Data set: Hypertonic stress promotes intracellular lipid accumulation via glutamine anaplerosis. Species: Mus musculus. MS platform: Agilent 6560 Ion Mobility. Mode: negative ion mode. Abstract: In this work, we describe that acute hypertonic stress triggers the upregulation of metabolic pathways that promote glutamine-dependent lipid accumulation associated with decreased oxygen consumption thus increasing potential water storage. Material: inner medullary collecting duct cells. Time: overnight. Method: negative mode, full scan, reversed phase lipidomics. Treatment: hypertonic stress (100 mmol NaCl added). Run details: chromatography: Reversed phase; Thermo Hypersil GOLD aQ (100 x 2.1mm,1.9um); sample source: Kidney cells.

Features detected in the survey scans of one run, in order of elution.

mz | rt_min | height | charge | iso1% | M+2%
755.0432 | 17.63 | 1.4e4 | - | - | -
769.0446 | 17.63 | 1.4e4 | - | - | -
1447.9598 | 17.63 | 1.3e4 | - | - | -
1129.0748 | 17.63 | 9.3e3 | - | - | -
1185.0805 | 17.63 | 8.2e3 | - | - | -
298.9996 | 17.64 | 1.6e4 | - | - | -
245.0020 | 17.64 | 1.5e4 | - | - | -
699.0387 | 17.64 | 1.4e4 | - | - | -
815.0490 | 17.64 | 1.3e4 | - | - | -
863.0537 | 17.64 | 1.3e4 | - | - | -
699.4789 | 17.64 | 1.2e4 | 2 | 91 | -
260.9994 | 17.64 | 1.1e4 | - | - | -
369.0339 | 17.64 | 1.1e4 | - | - | -
1025.0661 | 17.64 | 1.1e4 | - | - | -
1063.0674 | 17.64 | 9.8e3 | - | - | -
1147.0727 | 17.64 | 9.3e3 | - | - | -
515.0217 | 17.66 | 1.8e4 | - | - | -
337.0277 | 17.66 | 1.1e4 | - | - | -
951.0593 | 17.66 | 1.1e4 | - | - | -
241.0032 | 17.66 | 1.1e4 | - | - | -
1113.0736 | 17.66 | 9.2e3 | - | - | -
1187.0813 | 17.66 | 8.5e3 | - | - | -
1201.0806 | 17.66 | 8.3e3 | - | - | -
1421.9443 | 17.68 | 1.9e4 | 1 | 82 | -
254.9939 | 17.68 | 1.4e4 | - | - | -
336.9987 | 17.68 | 1.4e4 | - | - | -
765.0442 | 17.68 | 1.4e4 | - | - | -
1448.9648 | 17.68 | 1.2e4 | - | - | -
973.0605 | 17.68 | 1.1e4 | - | - | -
1133.0727 | 17.68 | 9.0e3 | - | - | -
712.4864 | 17.68 | 8.8e3 | - | - | -
1199.0816 | 17.68 | 7.5e3 | - | - | -
691.0372 | 17.69 | 1.5e4 | - | - | -
575.0285 | 17.69 | 1.5e4 | - | - | -
393.0096 | 17.69 | 1.4e4 | - | - | -
953.0599 | 17.69 | 1.1e4 | - | - | -
987.0609 | 17.69 | 1.1e4 | - | - | -
170.9873 | 17.69 | 7.5e3 | - | - | -
673.0364 | 17.71 | 1.4e4 | - | - | -
715.0396 | 17.71 | 1.4e4 | - | - | -
